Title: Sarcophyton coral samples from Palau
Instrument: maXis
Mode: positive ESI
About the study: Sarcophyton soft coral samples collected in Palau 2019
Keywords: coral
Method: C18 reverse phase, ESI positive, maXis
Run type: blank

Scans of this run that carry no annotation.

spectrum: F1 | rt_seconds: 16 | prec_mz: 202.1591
mass/charge,abundance
81.033,7
84.045,16
85.030,16
102.058,100
103.062,5
123.087,7
200.107,5
202.159,34
END

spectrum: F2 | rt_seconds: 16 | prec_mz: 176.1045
mass/charge,abundance
75.005,6
82.030,8
83.038,7
84.992,18
88.989,4
91.021,4
92.865,13
93.896,4
97.060,4
98.063,20
99.010,5
102.060,3
110.064,3
114.060,22
117.026,3
121.056,3
127.032,7
128.077,15
130.037,5
130.974,3
132.054,5
132.080,3
133.025,8
134.051,5
134.976,3
139.929,4
142.057,11
144.071,4
156.073,3
160.049,5
161.026,8
169.999,3
174.089,100
176.105,51
END

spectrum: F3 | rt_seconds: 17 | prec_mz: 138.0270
mass/charge,abundance
65.000,5
67.014,2
77.997,20
79.005,8
82.005,2
92.015,45
93.022,12
94.031,54
95.035,6
96.011,11
97.015,2
97.042,2
110.028,18
119.007,3
121.059,2
123.040,3
136.048,2
138.027,100
END

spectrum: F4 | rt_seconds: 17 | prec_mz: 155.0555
mass/charge,abundance
68.010,4
95.026,22
109.044,100
110.052,61
111.058,6
137.043,13
155.055,40
END

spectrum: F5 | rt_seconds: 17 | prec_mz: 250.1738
mass/charge,abundance
81.034,19
84.045,16
95.051,6
102.058,64
103.062,4
104.074,6
116.076,100
117.078,3
123.087,65
124.090,6
128.077,8
142.096,9
145.023,10
198.165,3
200.123,3
202.086,12
250.175,4
END

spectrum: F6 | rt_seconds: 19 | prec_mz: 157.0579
mass/charge,abundance
95.027,25
109.044,100
110.051,52
111.056,8
137.042,8
155.056,35
END

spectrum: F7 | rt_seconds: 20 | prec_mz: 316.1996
mass/charge,abundance
81.033,10
84.045,9
95.052,3
102.059,100
103.062,5
105.037,3
115.008,13
123.087,33
128.077,10
159.040,6
216.104,11
316.200,18
END

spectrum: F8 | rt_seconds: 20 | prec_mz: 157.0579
mass/charge,abundance
68.011,6
95.026,30
96.044,3
109.044,100
110.051,66
111.057,14
114.060,4
128.033,3
137.043,14
155.056,33
END

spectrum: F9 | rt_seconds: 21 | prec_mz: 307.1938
mass/charge,abundance
81.033,12
84.045,5
99.011,13
100.989,3
102.058,14
115.008,11
116.076,85
117.078,5
120.015,7
123.049,17
123.087,62
124.057,29
124.090,5
136.009,10
142.095,5
145.022,25
146.023,4
148.025,9
159.041,30
163.050,9
181.059,5
183.982,26
186.010,16
200.125,44
201.129,3
202.087,100
203.089,8
204.023,26
213.093,4
216.103,51
217.108,8
228.103,6
241.091,22
242.093,4
242.120,5
305.145,7
END

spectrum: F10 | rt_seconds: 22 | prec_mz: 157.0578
mass/charge,abundance
68.011,5
72.042,6
82.030,3
83.014,7
95.025,20
109.044,100
110.051,69
111.057,9
113.934,3
114.062,3
117.025,4
137.043,8
155.056,42
157.060,6
END

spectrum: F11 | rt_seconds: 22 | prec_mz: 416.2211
mass/charge,abundance
81.033,5
84.045,4
95.050,3
99.010,8
102.058,7
104.075,11
115.008,11
123.087,24
124.090,4
145.023,32
159.041,27
202.087,100
203.092,8
216.103,72
217.105,7
228.104,8
242.122,8
416.221,25
END

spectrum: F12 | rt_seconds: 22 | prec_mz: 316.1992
mass/charge,abundance
81.033,14
84.044,12
85.030,8
93.037,8
95.052,9
102.058,100
103.061,8
105.037,9
107.052,9
109.033,7
115.007,26
119.055,12
121.072,6
123.086,37
128.078,14
131.056,12
133.072,19
134.053,17
143.059,8
145.074,13
147.090,10
149.069,8
151.046,6
159.041,19
159.092,11
161.070,12
163.048,54
165.065,14
173.108,10
176.067,7
177.066,11
181.062,7
195.079,6
201.108,6
216.103,34
316.197,38
END
